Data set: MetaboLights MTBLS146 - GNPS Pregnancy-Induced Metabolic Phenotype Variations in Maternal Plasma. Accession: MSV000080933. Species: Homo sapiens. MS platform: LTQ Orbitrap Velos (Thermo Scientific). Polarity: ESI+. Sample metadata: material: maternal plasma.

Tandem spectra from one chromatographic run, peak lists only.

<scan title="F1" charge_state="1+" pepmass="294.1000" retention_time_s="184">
<mz_array>132.084 133.056 160.081 161.048 247.105 248.146</mz_array>
<intensity_array>170 81 999 645 72 88</intensity_array>
</scan>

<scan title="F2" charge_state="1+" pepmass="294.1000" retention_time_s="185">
<mz_array>132.088 133.091 160.085 161.064 247.189 248.159</mz_array>
<intensity_array>163 85 999 670 70 112</intensity_array>
</scan>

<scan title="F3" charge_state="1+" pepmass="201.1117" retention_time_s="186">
<mz_array>111.092 129.050 147.030 183.108</mz_array>
<intensity_array>282 911 77 999</intensity_array>
</scan>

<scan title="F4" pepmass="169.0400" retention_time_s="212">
<mz_array>123.131 126.037 141.045 151.050 152.051</mz_array>
<intensity_array>41 97 999 135 356</intensity_array>
</scan>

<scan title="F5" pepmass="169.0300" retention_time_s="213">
<mz_array>123.135 126.111 141.067 151.084 152.017</mz_array>
<intensity_array>58 81 999 160 346</intensity_array>
</scan>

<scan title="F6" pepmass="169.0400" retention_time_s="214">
<mz_array>123.128 125.078 126.047 127.056 137.052 141.027 142.100 151.085 152.017</mz_array>
<intensity_array>96 53 86 46 52 999 44 201 358</intensity_array>
</scan>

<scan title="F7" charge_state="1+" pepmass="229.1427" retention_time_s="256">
<mz_array>111.081 129.102 141.117 142.101 147.078 193.125 211.115</mz_array>
<intensity_array>63 366 42 86 436 129 999</intensity_array>
</scan>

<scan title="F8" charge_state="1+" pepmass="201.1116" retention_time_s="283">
<mz_array>111.096 129.081 147.067 183.111</mz_array>
<intensity_array>299 959 63 999</intensity_array>
</scan>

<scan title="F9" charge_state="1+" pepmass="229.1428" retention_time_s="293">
<mz_array>111.090 129.102 141.099 142.114 147.079 193.096 211.163</mz_array>
<intensity_array>71 353 49 83 456 136 999</intensity_array>
</scan>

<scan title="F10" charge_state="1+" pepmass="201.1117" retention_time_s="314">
<mz_array>111.096 129.102 147.094 169.086 183.117</mz_array>
<intensity_array>299 987 72 44 999</intensity_array>
</scan>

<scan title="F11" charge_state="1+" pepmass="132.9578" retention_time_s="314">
<mz_array>88.105 88.988 91.054 97.101 101.022 105.112 115.047</mz_array>
<intensity_array>109 999 54 76 114 175 153</intensity_array>
</scan>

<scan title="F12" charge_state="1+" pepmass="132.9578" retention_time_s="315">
<mz_array>86.116 87.115 88.997 90.087 91.088 97.127 101.056 105.066 115.005</mz_array>
<intensity_array>267 294 999 49 68 78 76 145 157</intensity_array>
</scan>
